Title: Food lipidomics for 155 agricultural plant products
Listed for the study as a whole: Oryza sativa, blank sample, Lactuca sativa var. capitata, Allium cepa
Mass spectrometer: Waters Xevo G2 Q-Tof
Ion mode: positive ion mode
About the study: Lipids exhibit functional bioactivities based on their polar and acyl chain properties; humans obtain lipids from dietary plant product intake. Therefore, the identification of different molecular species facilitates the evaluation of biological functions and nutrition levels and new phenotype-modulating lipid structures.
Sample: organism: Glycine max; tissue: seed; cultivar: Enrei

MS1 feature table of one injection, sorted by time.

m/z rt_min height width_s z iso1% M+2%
170.1293 1.38 1.4e3 17 - - -
197.1193 1.38 1.0e3 2 - - -
295.1936 1.38 8.7e2 8 - - -
255.2333 1.38 6.1e2 4 - - -
121.1221 1.39 6.7e2 2 - - -
127.0765 1.39 6.0e2 5 - - -
267.1540 1.40 1.3e3 2 - - -
211.0955 1.40 8.6e2 3 - - -
169.1154 1.40 6.5e2 2 - - -
309.1736 1.40 6.0e2 3 - - -
183.1018 1.41 2.1e3 8 - - -
225.1125 1.41 9.8e2 8 - - -
239.1647 1.41 6.3e2 2 - - -
101.0595 1.41 5.7e2 9 - - -
171.1473 1.41 1.0e3 4 - - -
179.1063 1.41 9.8e2 5 - - -
288.1815 1.42 1.1e3 4 - - -
253.1431 1.42 9.8e2 6 - - -
223.0960 1.42 9.6e2 2 - - -
255.1958 1.42 7.5e2 8 - - -
199.1719 1.42 7.4e2 4 - - -
141.0902 1.42 1.0e3 5 - - -
181.0893 1.42 7.9e2 4 - - -
247.2267 1.42 7.1e2 2 - - -
211.1010 1.42 6.7e2 3 - - -
193.1470 1.42 5.8e2 9 - - -
283.1509 1.42 5.6e2 3 - - -
269.1439 1.43 7.9e2 4 - - -
167.0727 1.43 7.0e2 3 - - -
223.1311 1.43 6.0e2 5 - - -
187.1013 1.43 1.3e3 3 - - -
119.0903 1.43 1.1e3 4 - - -
199.1362 1.43 6.0e2 1 - - -
215.1285 1.43 5.8e2 1 - - -
234.1269 1.43 5.7e2 2 - - -
241.1412 1.44 9.6e2 10 - - -
243.1229 1.44 8.4e2 13 - - -
197.1553 1.44 7.1e2 4 - - -
241.1094 1.44 6.5e2 3 - - -
185.0799 1.44 6.5e2 3 - - -
201.1112 1.44 9.8e2 10 - - -
267.1575 1.44 9.7e2 3 - - -
195.1409 1.44 9.5e2 5 - - -
213.1531 1.44 8.1e2 2 - - -
295.1901 1.44 7.2e2 3 - - -
157.0898 1.44 6.3e2 2 - - -
234.1337 1.44 5.5e2 2 - - -
188.9587 1.45 1.3e3 36 - - -
391.2845 1.45 8.7e2 3 - - -
262.1690 1.45 7.0e2 3 - - -
223.1352 1.45 5.9e2 6 - - -
476.2829 1.45 1.1e3 2 - - -
199.0961 1.45 8.8e2 5 - - -
247.2272 1.45 7.7e2 4 - - -
228.1952 1.45 1.8e3 8 - - -
244.1547 1.45 8.1e2 2 - - -
211.1330 1.46 2.2e3 16 - - -
251.1893 1.46 1.0e3 8 - - -
181.1219 1.46 9.5e2 6 - - -
137.0979 1.46 9.0e2 4 - - -
213.1481 1.46 7.1e2 4 - - -
243.1595 1.46 5.9e2 3 - - -
146.9803 1.46 1.3e3 3 - - -
139.0763 1.46 8.5e2 10 - - -
249.1506 1.46 7.6e2 3 - - -
111.0817 1.46 6.6e2 5 - - -
702.5330 1.46 5.5e2 6 - - -
227.2027 1.47 9.3e2 6 - - -
169.1214 1.47 8.9e2 2 - - -
151.1005 1.47 7.4e2 2 - - -
193.1258 1.47 7.1e2 4 - - -
151.0927 1.47 9.0e2 3 - - -
211.0965 1.47 8.9e2 10 - - -
267.2344 1.47 7.5e2 4 - - -
391.2911 1.47 6.7e2 2 - - -
237.1839 1.47 6.3e2 3 - - -
262.1621 1.48 9.9e2 2 - - -
241.2179 1.48 5.6e2 1 - - -
241.1452 1.48 9.8e2 2 - - -
245.1348 1.48 7.2e2 4 - - -
187.0963 1.48 7.1e2 1 - - -
183.0987 1.49 1.6e3 2 - - -
171.1496 1.49 1.2e3 18 - - -
171.1347 1.49 8.4e2 2 - - -
344.2033 1.49 8.2e2 1 - - -
195.1193 1.49 7.8e2 4 - - -
269.1790 1.49 6.4e2 2 - - -
267.1502 1.49 1.2e3 2 - - -
274.1608 1.49 9.7e2 4 - - -
255.1971 1.49 7.4e2 11 - - -
302.1959 1.49 7.1e2 3 - - -
197.1532 1.49 6.6e2 1 - - -
195.1400 1.49 6.2e2 4 - - -
123.1174 1.49 7.8e2 6 - - -
228.1313 1.49 6.8e2 4 - - -
165.0921 1.49 6.7e2 2 - - -
239.2016 1.49 5.6e2 4 - - -
317.2099 1.50 9.9e2 3 - - -
253.1409 1.50 9.2e2 7 - - -
215.1288 1.50 8.2e2 7 - - -
225.1868 1.50 6.8e2 3 - - -
296.2308 1.50 1.2e3 1 - - -
335.1940 1.50 6.4e2 1 - - -
279.1917 1.50 6.2e2 3 - - -
225.1111 1.51 1.4e3 3 - - -
141.0932 1.51 9.7e2 6 - - -
197.1198 1.51 9.7e2 3 - - -
239.1630 1.51 7.2e2 6 - - -
225.1481 1.51 6.1e2 5 - - -
271.1532 1.51 8.3e2 10 - - -
494.3233 1.51 7.9e2 4 - - -
215.1650 1.51 6.6e2 4 - - -
209.0801 1.51 6.4e2 1 - - -
256.1610 1.51 5.6e2 2 - - -
185.1186 1.52 1.6e3 6 - - -
244.1526 1.52 1.0e3 9 - - -
195.1320 1.52 9.3e2 1 - - -
187.0936 1.52 8.8e2 2 - - -
494.3035 1.52 7.9e2 2 - - -
318.3009 1.52 7.7e2 3 - - -
223.1307 1.52 6.7e2 13 - - -
262.1665 1.52 6.3e2 2 - - -
157.0855 1.52 1.2e3 5 - - -
197.1164 1.52 1.1e3 7 - - -
255.1268 1.52 9.5e2 2 - - -
318.1798 1.52 8.8e2 2 - - -
190.9582 1.52 1.9e3 7 - - -
255.1579 1.52 1.5e3 6 - - -
257.1414 1.52 1.1e3 2 - - -
125.1006 1.52 9.8e2 1 - - -
274.1667 1.52 7.7e2 4 - - -
179.1086 1.52 7.6e2 8 - - -
241.1473 1.52 6.8e2 1 - - -
193.1220 1.53 9.4e2 4 - - -
135.1049 1.53 7.1e2 2 - - -
173.0808 1.53 6.0e2 3 - - -
228.1991 1.53 1.8e3 3 - - -
212.1374 1.53 6.1e2 4 - - -
269.2472 1.54 2.2e3 37 - - -
288.1752 1.54 1.4e3 2 - - -
213.1125 1.54 1.2e3 5 - - -
119.0877 1.54 6.9e2 2 - - -
318.1957 1.54 6.7e2 3 - - -
258.1280 1.54 6.6e2 3 - - -
301.1388 1.54 6.2e2 3 - - -
312.2976 1.54 5.7e2 3 - - -
281.1618 1.54 7.2e2 3 - - -
614.4668 1.54 5.8e2 3 - - -
253.1438 1.55 8.7e2 2 - - -
255.2335 1.55 8.5e2 3 - - -
157.0895 1.55 7.5e2 4 - - -
139.1121 1.55 5.7e2 8 - - -
188.9532 1.55 1.1e3 3 - - -
269.1740 1.55 9.7e2 9 - - -
302.1970 1.55 8.9e2 2 - - -
111.0820 1.55 7.2e2 4 - - -
262.1632 1.55 6.4e2 1 - - -
295.1893 1.55 5.6e2 8 - - -
195.1360 1.56 7.9e2 3 - - -
127.0760 1.56 7.8e2 8 - - -
438.3830 1.56 6.8e2 2 - - -
204.1241 1.56 5.9e2 6 - - -
276.1459 1.56 5.7e2 7 - - -
185.0843 1.56 5.6e2 3 - - -
227.1991 1.57 1.2e3 11 - - -
304.1744 1.57 1.0e3 4 - - -
285.1686 1.57 7.8e2 6 - - -
153.0933 1.57 6.5e2 8 - - -
109.1028 1.57 6.3e2 4 - - -
241.1759 1.57 5.6e2 4 - - -
101.0602 1.57 5.6e2 4 - - -
129.1015 1.58 1.5e3 6 - - -
246.1701 1.58 1.1e3 11 - - -
253.1819 1.58 1.0e3 5 - - -
185.1188 1.59 9.8e2 10 - - -
213.1489 1.59 9.2e2 23 - - -
366.3316 1.59 7.4e2 5 - - -
391.2878 1.59 7.3e2 8 - - -
297.2411 1.59 6.0e2 5 - - -
241.1868 1.59 6.0e2 6 - - -
267.1470 1.60 1.2e3 5 - - -
280.1629 1.60 1.1e3 16 - - -
187.1274 1.60 8.7e2 2 - - -
237.1507 1.60 8.3e2 5 - - -
275.2540 1.60 6.6e2 4 - - -
199.0983 1.60 7.4e2 7 - - -
271.2160 1.60 6.0e2 5 - - -
234.1302 1.60 5.6e2 4 - - -
121.1216 1.60 5.5e2 8 - - -
221.1200 1.61 1.2e3 3 - - -
139.0502 1.61 1.1e3 12 - - -
241.2175 1.61 7.8e2 6 - - -
134.1190 1.61 7.7e2 7 - - -
239.1646 1.61 6.7e2 11 - - -
129.0904 1.61 6.4e2 2 - - -
209.1172 1.62 1.2e3 12 - - -
555.2881 1.62 7.1e2 5 - - -
251.1639 1.62 6.4e2 8 - - -
281.2428 1.63 9.2e2 4 - - -
201.1101 1.63 7.1e2 4 - - -
165.0902 1.63 6.1e2 6 - - -
573.3011 1.65 9.3e2 4 - - -
179.1037 1.65 8.3e2 6 - - -
215.1273 1.65 7.3e2 4 - - -
321.2402 1.65 6.2e2 3 - - -
318.1903 1.65 6.2e2 3 - - -
304.1850 1.65 5.7e2 4 - - -
195.1389 1.66 9.8e2 5 - - -
267.1187 1.66 8.7e2 4 - - -
253.1773 1.66 6.7e2 5 - - -
182.1933 1.66 5.7e2 6 - - -
173.0816 1.66 5.6e2 14 - - -
225.1113 1.67 1.2e3 15 - - -
523.3411 1.67 1.2e3 5 - - -
141.0893 1.67 8.8e2 3 - - -
195.1039 1.67 7.8e2 9 - - -
257.1314 1.67 6.2e2 5 - - -
281.2475 1.68 1.1e3 13 - - -
279.1850 1.68 9.6e2 4 - - -
139.0454 1.68 8.2e2 10 - - -
121.1028 1.68 6.2e2 11 - - -
526.4279 1.68 5.7e2 5 - - -
255.1614 1.68 1.4e3 9 - - -
403.2350 1.68 1.3e3 4 - - -
283.1517 1.68 9.7e2 10 - - -
558.3110 1.69 9.6e2 4 - - -
274.1637 1.69 7.9e2 15 - - -
153.0899 1.69 6.8e2 6 - - -
188.9556 1.70 1.5e3 5 - - -
251.1864 1.70 9.5e2 8 - - -
225.1910 1.70 6.5e2 6 - - -
197.1188 1.71 1.2e3 12 - - -
558.2930 1.71 1.0e3 5 - - -
199.1708 1.71 9.0e2 13 - - -
246.1688 1.71 8.9e2 9 - - -
543.3303 1.71 8.1e2 6 - - -
197.1535 1.71 6.4e2 12 - - -
181.0858 1.72 7.7e2 4 - - -
169.1238 1.72 6.9e2 8 - - -
155.0700 1.72 6.0e2 15 - - -
229.1431 1.73 1.5e3 17 - - -
228.2345 1.73 6.6e2 7 - - -
658.5020 1.73 6.5e2 4 - - -
403.2439 1.73 6.1e2 4 - - -
500.2710 1.74 2.0e3 4 - - -
111.0787 1.74 7.0e2 7 - - -
223.1367 1.74 5.6e2 4 - - -
213.1101 1.76 1.3e3 4 - - -
199.1653 1.76 1.0e3 4 - - -
143.1090 1.76 7.8e2 4 - - -
285.1657 1.76 6.3e2 7 - - -
237.1441 1.77 7.4e2 5 - - -
234.1308 1.77 7.2e2 4 - - -
261.2420 1.77 5.9e2 4 - - -
623.3892 1.77 5.8e2 5 - - -
139.0524 1.78 8.1e2 7 - - -
304.1759 1.78 7.4e2 5 - - -
275.2547 1.78 7.2e2 7 - - -
237.1495 1.78 6.3e2 4 - - -
570.4536 1.78 5.8e2 3 - - -
211.0966 1.79 1.1e3 9 - - -
190.9585 1.79 1.9e3 17 - - -
134.1181 1.79 5.8e2 12 - - -
125.0987 1.79 5.8e2 3 - - -
251.1243 1.79 5.7e2 7 - - -
279.2315 1.79 1.4e3 5 - - -
171.1362 1.79 1.0e3 3 - - -
288.1787 1.79 9.8e2 5 - - -
139.0480 1.79 9.6e2 2 - - -
253.1782 1.79 9.4e2 2 - - -
255.2307 1.79 9.3e2 3 - - -
622.3771 1.80 1.8e3 6 - - -
623.3724 1.80 1.0e3 1 - - -
199.1678 1.80 9.5e2 6 - - -
267.1174 1.80 7.3e2 3 - - -
117.0904 1.80 6.1e2 1 - - -
213.1146 1.80 1.2e3 21 - - -
239.1604 1.80 1.1e3 3 - - -
199.0930 1.80 7.2e2 3 - - -
269.1395 1.80 7.0e2 5 - - -
165.0915 1.80 6.4e2 3 - - -
255.1545 1.81 1.4e3 2 - - -
255.1241 1.81 7.8e2 3 - - -
113.0602 1.81 7.6e2 2 - - -
271.1886 1.81 6.3e2 7 - - -
311.1889 1.81 6.2e2 2 - - -
225.1494 1.81 6.2e2 11 - - -
185.0805 1.81 5.8e2 10 - - -
297.2436 1.81 1.6e3 6 - - -
229.1401 1.81 1.5e3 5 - - -
227.2007 1.81 1.0e3 3 - - -
526.4202 1.81 9.7e2 1 - - -
187.0978 1.81 7.6e2 28 - - -
244.1517 1.81 5.9e2 3 - - -
253.1499 1.82 6.6e2 1 - - -
322.2723 1.82 5.7e2 3 - - -
267.1419 1.82 5.6e2 4 - - -
173.1184 1.82 8.3e2 2 - - -
195.1050 1.82 6.3e2 3 - - -
309.1624 1.82 6.1e2 1 - - -
628.3349 1.82 5.9e2 3 - - -
311.2934 1.82 1.9e3 20 - - -
260.1455 1.82 1.3e3 3 - - -
171.1023 1.83 1.9e3 3 - - -
297.2410 1.83 1.4e3 4 - - -
275.2606 1.83 7.8e2 2 - - -
201.1126 1.83 1.4e3 17 - - -
195.1350 1.83 1.0e3 7 - - -
269.1737 1.83 6.7e2 4 - - -
193.1243 1.83 6.3e2 2 - - -
255.1589 1.84 1.3e3 11 - - -
302.1933 1.84 7.5e2 4 - - -
155.0705 1.84 5.7e2 5 - - -
262.1653 1.84 1.2e3 1 - - -
246.1727 1.84 1.1e3 2 - - -
244.1552 1.84 9.7e2 5 - - -
253.1427 1.84 9.2e2 8 - - -
137.0966 1.84 9.0e2 9 - - -
241.1475 1.84 8.4e2 3 - - -
286.1686 1.84 7.5e2 2 - - -
225.1096 1.84 7.4e2 6 - - -
487.3054 1.84 6.1e2 4 - - -
163.1347 1.84 5.8e2 3 - - -
293.1761 1.84 5.6e2 8 - - -
205.0886 1.85 1.3e3 3 - - -
269.1384 1.85 9.7e2 8 - - -
139.0434 1.85 7.5e2 4 - - -
199.0955 1.85 6.8e2 6 - - -
167.0690 1.85 6.8e2 5 - - -
403.2234 1.85 6.1e2 2 - - -
195.1166 1.85 6.0e2 4 - - -
211.0982 1.85 5.9e2 5 - - -
181.1215 1.85 5.9e2 22 - - -
316.1720 1.85 7.2e2 7 - - -
309.2807 1.85 6.3e2 6 - - -
545.3527 1.86 1.0e3 3 1 47 -
171.1476 1.87 1.2e3 15 - - -
519.3272 1.87 1.1e3 4 - - -
288.1854 1.87 9.1e2 5 - - -
251.1858 1.87 7.0e2 4 - - -
151.0958 1.87 6.8e2 10 - - -
113.0584 1.89 8.5e2 4 - - -
265.1416 1.89 6.0e2 5 - - -
127.0768 1.89 6.0e2 8 - - -
213.1104 1.90 1.4e3 6 - - -
241.1422 1.90 8.1e2 7 - - -
245.1344 1.90 6.3e2 4 - - -
272.1521 1.91 6.9e2 6 - - -
267.2312 1.91 5.6e2 5 - - -
228.1940 1.92 1.4e3 7 - - -
195.1383 1.92 1.2e3 8 - - -
260.1501 1.92 9.1e2 7 - - -
209.1154 1.93 1.1e3 12 - - -
225.1511 1.93 1.0e3 4 - - -
267.1449 1.93 9.7e2 4 - - -
520.3316 1.93 8.7e2 5 - - -
318.1890 1.93 7.5e2 4 - - -
129.1033 1.93 7.1e2 8 - - -
195.1019 1.93 6.8e2 6 - - -
205.0880 1.94 1.7e3 9 - - -
271.1546 1.94 7.0e2 15 - - -
213.1137 1.95 1.2e3 4 - - -
185.1177 1.95 1.1e3 14 - - -
253.1756 1.95 1.0e3 3 - - -
260.1463 1.95 1.0e3 5 - - -
280.1630 1.95 7.3e2 15 - - -
146.9814 1.96 1.4e3 2 - - -
157.0868 1.96 1.4e3 15 - - -
391.2732 1.96 7.7e2 5 - - -
155.1078 1.97 1.4e3 20 - - -
567.4046 1.97 1.2e3 5 - - -
197.1173 1.97 9.7e2 16 - - -
520.3416 1.97 7.8e2 3 - - -
262.1672 1.97 7.3e2 6 - - -
273.1679 1.97 7.0e2 4 - - -
151.0972 1.97 6.2e2 12 - - -
311.2936 1.98 2.1e3 12 - - -
476.2727 1.98 1.5e3 4 - - -
246.1690 1.98 1.0e3 8 - - -
251.1857 1.98 9.4e2 5 - - -
423.3593 1.98 8.2e2 4 - - -
181.1281 1.98 5.8e2 6 - - -
113.0609 1.98 5.6e2 9 - - -
257.1394 1.98 5.6e2 10 - - -
227.2028 1.98 9.8e2 12 - - -
201.1167 1.98 9.3e2 8 - - -
526.4290 1.98 7.7e2 5 - - -
274.1645 1.98 7.7e2 7 - - -
199.0966 1.98 7.4e2 16 - - -
246.1733 1.99 8.1e2 4 - - -
213.1549 1.99 6.0e2 5 - - -
229.1065 1.99 5.9e2 12 - - -
260.1511 1.99 1.1e3 3 - - -
275.2583 1.99 9.0e2 6 - - -
185.0813 1.99 6.7e2 9 - - -
253.1454 2.00 8.1e2 4 - - -
279.2345 2.01 1.4e3 4 - - -
119.0869 2.01 7.8e2 4 - - -
187.0972 2.01 7.0e2 9 - - -
603.3280 2.01 6.9e2 7 - - -
